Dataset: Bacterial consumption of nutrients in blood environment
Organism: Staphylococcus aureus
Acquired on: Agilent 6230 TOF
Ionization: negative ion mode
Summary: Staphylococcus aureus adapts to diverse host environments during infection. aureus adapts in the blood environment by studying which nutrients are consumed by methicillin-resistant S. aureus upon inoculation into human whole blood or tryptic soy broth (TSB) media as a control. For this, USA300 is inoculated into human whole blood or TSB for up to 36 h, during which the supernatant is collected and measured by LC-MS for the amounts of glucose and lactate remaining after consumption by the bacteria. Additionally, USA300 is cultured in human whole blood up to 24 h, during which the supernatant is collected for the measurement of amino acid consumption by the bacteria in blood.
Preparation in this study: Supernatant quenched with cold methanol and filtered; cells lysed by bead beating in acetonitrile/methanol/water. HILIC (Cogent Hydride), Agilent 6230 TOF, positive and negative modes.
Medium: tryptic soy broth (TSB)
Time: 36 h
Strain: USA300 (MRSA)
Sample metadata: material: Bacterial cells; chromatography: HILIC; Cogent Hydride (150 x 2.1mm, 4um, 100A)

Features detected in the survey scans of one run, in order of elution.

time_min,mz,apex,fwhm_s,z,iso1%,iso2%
4.49,517.048,6.5e3,4,-,-,-
4.49,141.923,6.4e3,7,-,-,-
4.49,557.266,6.2e3,4,-,-,-
4.51,234.032,2.5e4,117,-,-,-
4.51,348.166,2.1e4,14,-,-,-
4.51,296.105,1.0e4,16,-,-,-
4.51,625.299,7.5e3,5,-,-,-
4.51,277.088,6.3e3,9,-,-,-
4.53,455.103,3.1e4,31,-,-,-
4.53,453.102,2.8e4,15,-,-,-
4.53,528.282,1.8e4,6,-,-,-
4.53,717.216,1.5e4,16,1,39,-
4.53,615.267,1.1e4,13,-,-,-
4.53,369.107,1.0e4,9,-,-,-
4.53,504.182,9.3e3,9,-,-,-
4.53,683.318,8.3e3,21,-,-,-
4.53,320.121,7.8e3,14,-,-,-
4.53,629.299,7.0e3,8,-,-,-
4.53,410.151,6.2e3,6,-,-,-
4.54,781.402,4.8e4,14,1,48,-
4.54,238.986,3.5e4,17,-,-,-
4.54,459.092,3.2e4,13,-,-,-
4.54,593.226,2.9e4,17,-,-,-
4.54,387.120,2.6e4,12,-,-,-
4.54,422.130,2.0e4,5,-,-,-
4.54,765.373,1.9e4,15,1,53,-
4.54,473.061,1.8e4,14,-,-,-
4.54,585.260,1.7e4,18,-,-,-
4.54,422.206,1.7e4,5,-,-,-
4.54,537.109,1.6e4,11,-,-,-
4.54,527.077,1.4e4,13,-,-,-
4.54,461.089,1.2e4,14,-,-,-
4.54,798.405,1.2e4,26,-,-,-
4.54,325.174,9.3e3,15,-,-,-
4.54,511.059,8.5e3,7,-,-,-
4.56,307.091,1.4e4,31,-,-,-
4.56,322.137,1.4e4,8,-,-,-
4.56,348.090,1.3e4,8,-,-,-
4.56,600.290,8.4e3,12,-,-,-
4.56,739.198,7.6e3,10,-,-,-
4.58,456.112,7.4e3,8,-,-,-
4.58,378.918,7.1e3,21,-,-,-
4.58,660.292,6.4e3,4,-,-,-
4.59,304.071,2.2e4,7,-,-,-
4.59,459.241,1.9e4,16,-,-,-
4.59,380.158,1.7e4,13,-,-,-
4.59,594.241,1.0e4,9,-,-,-
4.59,1025.530,8.6e3,8,-,-,-
4.59,601.261,7.7e3,10,-,-,-
4.59,579.202,7.1e3,11,-,-,-
4.59,460.090,6.9e3,8,-,-,-
4.61,910.252,4.5e4,10,1,41,19
4.61,758.250,4.2e4,6,1,38,-
4.61,443.630,1.9e4,10,-,-,-
4.61,266.102,1.7e4,52,-,-,-
4.61,200.034,1.6e4,7,-,-,-
4.61,246.112,8.7e3,10,-,-,-
4.63,932.233,3.0e4,10,1,41,21
4.63,329.092,1.6e4,7,-,-,-
4.63,954.216,1.5e4,12,-,-,-
4.63,544.292,9.2e3,13,-,-,-
4.63,590.303,9.0e3,26,-,-,-
4.64,345.181,1.1e4,14,-,-,-
4.64,444.248,8.3e3,8,-,-,-
4.64,182.032,6.7e3,7,-,-,-
4.66,311.100,3.8e4,7,-,-,-
4.66,691.239,3.7e4,11,1,37,-
4.66,404.197,2.0e4,10,-,-,-
4.66,713.217,1.7e4,14,1,39,-
4.66,405.201,1.4e4,12,-,-,-
4.66,682.255,1.3e4,13,-,-,-
4.66,775.219,9.3e3,9,-,-,-
4.66,303.932,6.6e3,4,-,-,-
4.68,186.017,5.1e4,11,-,-,-
4.68,373.122,2.1e4,25,-,-,-
4.68,313.094,2.0e4,11,-,-,-
4.68,150.041,1.5e4,9,-,-,-
4.68,323.129,9.3e3,5,-,-,-
4.68,213.036,9.0e3,7,-,-,-
4.68,699.299,7.9e3,4,-,-,-
4.68,197.966,7.6e3,6,-,-,-
4.68,140.931,6.8e3,4,-,-,-
4.68,111.866,6.7e3,12,-,-,-
4.69,275.122,3.3e4,8,-,-,-
4.69,258.021,2.3e4,9,-,-,-
4.69,343.110,2.2e4,7,-,-,-
4.69,184.019,1.6e4,21,-,-,-
4.69,753.238,1.6e4,14,-,-,-
4.69,234.990,1.5e4,11,-,-,-
4.69,260.019,1.0e4,7,-,-,-
4.69,338.122,9.9e3,7,-,-,-
4.69,222.046,9.5e3,7,-,-,-
4.69,247.968,9.4e3,15,-,-,-
4.69,196.047,8.6e3,8,-,-,-
4.69,133.923,7.3e3,19,-,-,-
4.69,146.922,6.8e3,14,-,-,-
4.71,365.160,3.3e4,4,-,-,-
4.71,360.171,2.6e4,8,-,-,-
4.71,296.049,8.5e3,6,-,-,-
4.73,297.096,2.8e4,5,-,-,-
